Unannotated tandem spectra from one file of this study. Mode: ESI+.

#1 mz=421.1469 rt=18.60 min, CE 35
245.120/100%
245.133/72%
259.101/26%
288.137/15%
311.112/29%
311.135/85%
323.135/22%
341.120/20%
359.158/23%
375.154/18%
385.107/18%
385.139/32%
404.120/31%
404.154/51%

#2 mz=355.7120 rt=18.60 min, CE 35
103.040/16%
133.088/29%
177.115/43%
199.118/32%
199.130/78%
221.130/19%
221.143/43%
243.158/42%
296.192/19%
332.694/24%
332.720/41%
347.183/100%
347.684/26%
347.712/68%

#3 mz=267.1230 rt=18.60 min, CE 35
149.100/100%
203.100/46%
203.113/49%
205.116/28%
205.128/31%
221.110/81%
221.124/86%
223.126/38%
223.140/40%
232.113/28%
250.107/27%
250.124/29%
262.981/27%
262.999/26%

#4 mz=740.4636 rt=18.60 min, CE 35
309.200/4%
353.200/3%
353.228/4%
397.224/2%
397.257/4%
441.286/4%
485.315/3%
529.344/3%
635.347/3%
635.414/5%
679.369/5%
679.444/4%
723.391/100%
724.395/7%

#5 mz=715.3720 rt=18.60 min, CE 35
657.398/100%
657.453/6%
658.330/4%
658.402/6%

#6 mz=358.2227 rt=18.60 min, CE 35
133.101/8%
151.112/13%
165.091/5%
173.096/8%
253.143/100%
254.147/10%
279.090/5%
281.138/4%
297.101/6%
299.149/11%
314.060/7%
331.166/4%
341.037/5%
341.101/5%

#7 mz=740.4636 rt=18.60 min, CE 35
309.200/3%
353.228/3%
397.257/3%
441.286/3%
485.315/2%
635.347/2%
635.415/3%
679.369/4%
723.391/73%
723.473/100%
723.536/6%
724.395/7%
724.476/9%

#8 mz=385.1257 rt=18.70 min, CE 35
205.127/33%
209.107/48%
209.119/100%
227.101/30%
281.094/29%
281.114/57%
297.088/36%
297.109/72%
325.081/41%
325.106/74%
349.107/52%
367.120/36%
376.125/38%
385.130/85%

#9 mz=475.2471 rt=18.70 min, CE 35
151.114/24%
164.040/78%
169.126/47%
207.084/41%
207.096/100%
254.153/46%
298.188/35%
298.210/65%
314.219/30%
314.242/57%
346.189/41%
346.216/71%
447.220/23%
448.223/23%

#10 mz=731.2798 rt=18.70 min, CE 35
403.142/100%
404.145/10%
445.115/6%
445.155/10%
471.136/39%
497.154/8%
501.148/9%
543.109/11%
543.162/16%
556.220/22%
556.275/32%
561.173/46%
714.227/16%
714.309/21%

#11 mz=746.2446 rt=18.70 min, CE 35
310.072/13%
364.182/18%
383.092/19%
394.194/13%
400.097/53%
401.103/100%
570.181/17%
570.239/23%
571.245/13%
576.081/37%
576.140/13%
577.145/15%
728.189/16%
728.271/22%

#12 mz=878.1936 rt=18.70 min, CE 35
438.149/86%
439.151/14%
465.143/7%
466.055/31%
467.060/9%
467.121/9%
482.139/69%
483.142/13%
526.128/100%
527.134/50%
684.150/13%
702.162/80%
703.165/20%
703.228/5%

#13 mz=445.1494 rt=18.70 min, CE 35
310.096/11%
325.081/9%
325.106/15%
386.102/22%
386.134/38%
400.062/49%
400.097/75%
404.111/64%
404.145/100%
421.117/21%
421.154/34%
426.124/13%
426.161/21%
427.118/9%

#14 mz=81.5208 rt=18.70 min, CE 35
56.966/100%
67.510/16%
70.013/4%
76.517/15%
79.019/52%

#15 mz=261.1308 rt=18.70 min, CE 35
216.107/23%
216.120/23%
219.891/97%
219.905/97%
233.099/22%
233.112/22%
237.901/100%
237.916/97%
239.014/27%
239.029/26%
243.093/40%
243.109/40%
243.130/25%
244.061/20%

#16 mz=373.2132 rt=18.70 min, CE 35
133.088/60%
144.079/34%
166.093/47%
177.116/33%
188.096/35%
188.107/90%
210.108/42%
210.121/100%
232.120/45%
232.135/99%
254.149/37%
351.211/40%
363.710/28%
363.739/49%

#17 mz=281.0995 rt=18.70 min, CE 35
134.096/32%
150.077/7%
209.085/12%
210.128/14%
211.136/16%
219.099/5%
227.095/22%
235.111/4%
253.122/7%
253.155/5%
263.089/100%
263.127/6%
263.164/5%
264.092/6%

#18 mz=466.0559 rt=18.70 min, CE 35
289.141/18%
291.031/35%
291.157/15%
292.039/42%
306.055/19%
332.071/49%
342.055/18%
347.057/74%
348.065/55%
360.065/22%
376.060/24%
392.055/15%
422.066/100%
449.052/16%

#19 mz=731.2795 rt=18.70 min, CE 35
385.130/20%
403.142/53%
403.169/3%
404.111/3%
404.145/5%
471.136/11%
497.153/3%
501.148/4%
543.161/6%
555.272/100%
555.315/6%
556.219/3%
561.173/10%
713.224/6%

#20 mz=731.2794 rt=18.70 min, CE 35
403.142/22%
404.145/6%
445.155/7%
471.136/15%
497.153/4%
501.148/5%
543.108/5%
543.161/11%
555.216/100%
556.219/13%
556.275/13%
561.117/12%
714.227/7%
714.309/10%

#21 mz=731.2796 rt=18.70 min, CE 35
385.130/62%
404.145/28%
445.155/26%
471.136/100%
497.153/20%
501.148/22%
543.108/28%
543.161/41%
556.220/55%
556.275/81%
561.117/78%
561.173/66%
714.227/38%
714.309/53%

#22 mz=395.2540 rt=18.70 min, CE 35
169.137/25%
185.121/2%
219.105/3%
269.157/2%
280.084/2%
377.206/11%
377.226/100%
378.178/3%
378.229/16%
378.260/27%

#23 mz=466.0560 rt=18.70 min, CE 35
246.034/15%
291.031/37%
292.039/43%
306.055/19%
332.071/49%
342.055/18%
347.058/77%
348.065/58%
360.065/22%
376.061/25%
392.055/15%
404.055/15%
422.066/100%
423.069/13%

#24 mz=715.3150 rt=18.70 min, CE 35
370.138/27%
370.168/50%
387.132/23%
387.163/39%
527.132/16%
527.183/26%
539.240/65%
539.293/100%
540.243/12%
540.296/17%
545.141/12%
545.194/18%
697.249/15%
697.326/29%

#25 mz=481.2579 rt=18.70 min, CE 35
302.142/25%
305.100/38%
305.137/15%
305.172/24%
319.061/16%
320.152/43%
337.072/17%
355.259/14%
356.243/100%
357.246/16%
422.184/12%
463.123/24%
463.198/12%
481.261/15%

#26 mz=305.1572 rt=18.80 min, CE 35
145.065/15%
163.075/13%
166.086/11%
168.102/3%
180.102/27%
245.165/4%
247.096/100%
276.897/2%
281.875/2%
287.128/3%
287.162/3%
288.125/2%
289.147/3%
305.157/4%

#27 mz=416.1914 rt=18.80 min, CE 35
147.083/34%
159.120/77%
187.115/29%
206.118/18%
240.165/21%
317.124/12%
317.148/21%
345.117/12%
345.145/21%
364.130/11%
364.160/19%
381.136/13%
381.168/100%
382.171/14%

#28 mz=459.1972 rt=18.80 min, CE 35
147.083/21%
159.120/42%
187.115/15%
205.114/100%
206.130/20%
255.097/12%
265.162/10%
283.153/46%
283.173/22%
284.082/14%
355.095/10%
363.127/28%
363.156/12%
399.087/10%

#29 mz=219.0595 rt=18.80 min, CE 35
159.117/8%
173.096/6%
177.967/7%
183.117/6%
188.059/8%
191.107/9%
195.011/7%
196.057/5%
197.065/5%
201.048/9%
201.127/20%
204.093/10%
210.054/100%
219.059/30%

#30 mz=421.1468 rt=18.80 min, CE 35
245.105/100%
246.124/7%
287.113/3%
287.134/6%
311.112/2%
311.135/5%
341.121/3%
341.147/4%
385.139/4%
404.120/5%
404.154/3%

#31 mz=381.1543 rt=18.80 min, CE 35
159.120/35%
205.089/18%
205.114/13%
205.127/33%
299.137/15%
317.124/25%
317.148/47%
335.134/26%
335.160/45%
345.117/18%
345.144/33%
363.033/12%
364.130/58%
364.159/100%

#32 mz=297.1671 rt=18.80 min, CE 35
139.036/6%
144.981/5%
179.068/7%
237.080/14%
255.090/15%
261.147/6%
269.106/15%
269.993/9%
273.933/4%
275.058/5%
279.068/12%
279.157/100%
279.232/8%
280.160/9%

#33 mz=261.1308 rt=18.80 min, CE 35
126.022/9%
159.117/12%
216.044/9%
216.113/18%
219.898/21%
220.018/14%
221.011/12%
235.100/23%
237.908/27%
238.028/8%
239.021/100%
243.101/29%
243.137/24%
249.017/27%

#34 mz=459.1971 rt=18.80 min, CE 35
147.083/13%
159.120/30%
206.130/14%
283.079/100%
283.154/26%
283.173/57%
301.081/12%
343.094/11%
355.095/12%
363.127/59%
364.159/15%
382.139/11%
382.171/17%
399.087/16%

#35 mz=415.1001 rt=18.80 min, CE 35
199.026/11%
239.058/19%
239.074/100%
240.077/10%
281.086/13%
305.065/15%
305.087/31%
335.100/15%
355.090/15%
355.118/24%
369.107/9%
397.070/99%
398.074/14%
398.107/22%

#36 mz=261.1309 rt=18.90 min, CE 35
126.022/12%
215.143/6%
216.102/6%
216.113/24%
217.105/8%
233.106/9%
237.908/100%
239.059/7%
243.014/8%
243.101/48%
243.137/27%
243.174/7%
255.919/64%
257.070/14%

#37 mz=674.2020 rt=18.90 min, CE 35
338.107/100%
349.085/28%
382.068/50%
382.099/84%
434.044/19%
434.082/32%
440.105/28%
440.145/45%
452.053/40%
452.094/63%
499.150/22%
499.198/37%
656.151/23%
656.223/36%

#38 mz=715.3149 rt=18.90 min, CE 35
369.134/100%
370.138/9%
370.168/15%
387.131/7%
387.163/12%
527.132/5%
527.183/7%
539.240/20%
539.293/32%
540.295/6%
545.142/4%
545.194/6%
697.247/5%
697.328/8%

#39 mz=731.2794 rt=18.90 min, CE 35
385.098/18%
385.130/31%
403.107/31%
403.142/14%
471.092/13%
471.136/21%
543.161/11%
555.216/100%
556.220/13%
556.275/18%
561.117/19%
561.173/28%
713.224/39%
713.305/10%

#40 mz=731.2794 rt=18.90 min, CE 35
385.099/33%
385.130/56%
403.107/15%
403.142/100%
471.092/28%
471.136/44%
543.108/14%
543.161/22%
556.219/26%
556.275/36%
561.117/41%
561.173/61%
713.224/71%
714.308/16%

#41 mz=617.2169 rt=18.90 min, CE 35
321.103/37%
321.127/66%
363.127/21%
363.156/35%
400.108/36%
400.142/58%
409.113/100%
418.117/49%
418.154/79%
418.655/25%
437.128/25%
520.217/18%
599.173/20%
599.234/30%

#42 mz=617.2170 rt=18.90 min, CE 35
312.098/11%
312.121/19%
321.103/37%
321.127/71%
330.107/12%
330.132/22%
400.108/27%
400.142/44%
409.112/62%
409.148/100%
418.117/46%
418.154/77%
418.655/30%
437.128/12%

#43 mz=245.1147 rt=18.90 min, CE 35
117.085/13%
199.112/20%
203.118/100%
209.055/10%
217.086/10%
217.101/20%
221.985/30%
222.991/10%
227.107/24%
227.122/16%
227.142/21%
228.123/13%
229.097/70%
245.117/16%

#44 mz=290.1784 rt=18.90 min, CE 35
77.006/59%
94.032/58%
168.102/100%
202.975/14%
247.130/12%
262.111/11%
263.107/14%
271.132/17%
272.092/12%
272.129/10%
272.168/69%
273.021/16%
273.096/17%
273.112/18%

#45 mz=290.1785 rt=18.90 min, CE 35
77.006/46%
94.032/49%
168.102/100%
244.917/18%
262.111/15%
262.927/15%
267.072/9%
267.091/10%
268.064/16%
271.206/9%
272.129/15%
272.168/56%
273.111/13%
273.151/14%

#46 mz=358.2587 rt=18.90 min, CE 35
119.087/11%
133.103/13%
161.135/100%
179.137/28%
179.147/78%
278.142/13%
278.162/26%
281.163/37%
281.183/74%
314.124/13%
331.068/14%
331.093/26%
340.233/13%
340.259/21%

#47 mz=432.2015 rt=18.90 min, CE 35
167.065/100%
167.999/3%
168.014/3%
256.100/59%

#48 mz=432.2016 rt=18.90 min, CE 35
152.032/4%
167.040/100%
168.006/2%
168.020/3%
256.098/59%

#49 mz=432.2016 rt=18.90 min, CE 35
165.054/4%
167.019/100%
167.984/3%
168.001/3%
256.090/58%
257.086/6%
415.154/2%

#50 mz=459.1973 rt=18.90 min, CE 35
159.120/18%
205.127/100%
283.059/43%
283.154/20%
283.173/38%
284.082/10%
301.081/11%
355.094/11%
363.127/19%
363.156/33%
381.136/23%
381.168/40%
399.087/13%
442.207/10%

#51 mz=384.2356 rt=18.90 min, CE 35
102.068/10%
124.081/10%
133.086/63%
155.099/28%
177.112/78%
199.125/100%
209.115/40%
221.138/93%
243.151/38%
265.164/11%
284.124/10%
340.209/22%
362.222/29%
366.203/26%

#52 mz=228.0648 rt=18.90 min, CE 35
70.065/31%
124.076/8%
142.086/100%
167.070/35%
171.044/12%
182.097/14%
183.117/69%
185.059/7%
199.112/66%
200.115/13%
206.039/7%
209.117/11%
210.087/18%
228.065/11%

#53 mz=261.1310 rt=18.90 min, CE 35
159.117/6%
207.102/11%
215.107/6%
216.113/12%
219.102/7%
229.086/6%
233.106/19%
233.117/12%
237.908/100%
239.022/23%
243.101/38%
243.138/19%
251.117/8%
255.919/51%

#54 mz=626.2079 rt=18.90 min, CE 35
189.048/2%
189.059/5%
274.151/20%
275.135/3%
275.155/5%
365.099/2%
450.153/100%

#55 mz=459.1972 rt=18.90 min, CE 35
147.083/23%
159.120/47%
283.079/24%
283.154/49%
283.173/100%
301.081/30%
343.094/25%
355.095/34%
363.127/44%
363.156/74%
381.136/41%
381.168/91%
399.087/37%
442.207/30%

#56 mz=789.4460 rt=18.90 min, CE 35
789.445/100%

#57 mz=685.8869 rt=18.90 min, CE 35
428.250/21%
455.754/19%
519.782/14%
567.996/100%
568.330/94%
568.664/48%
568.998/19%
587.003/25%
587.337/30%
587.671/16%
611.311/11%
635.858/16%
636.108/15%
667.378/13%

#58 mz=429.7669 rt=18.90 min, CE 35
253.131/3%
253.148/6%
258.164/3%
285.057/4%
285.077/9%
377.210/2%
377.241/4%
399.221/3%
399.255/4%
399.757/2%
421.233/100%
421.734/3%
422.236/3%
422.272/5%

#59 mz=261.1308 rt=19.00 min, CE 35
109.065/43%
137.060/76%
159.117/12%
215.107/44%
215.143/18%
216.113/36%
219.898/37%
234.080/20%
237.908/46%
239.021/15%
239.059/15%
243.101/60%
243.138/100%
243.174/13%

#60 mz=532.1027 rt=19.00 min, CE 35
356.054/59%
356.082/100%
357.090/51%
374.094/54%
417.077/51%
417.114/84%
429.078/55%
429.115/93%
442.085/71%
443.089/51%
443.127/79%
446.119/40%
514.064/49%
514.114/71%
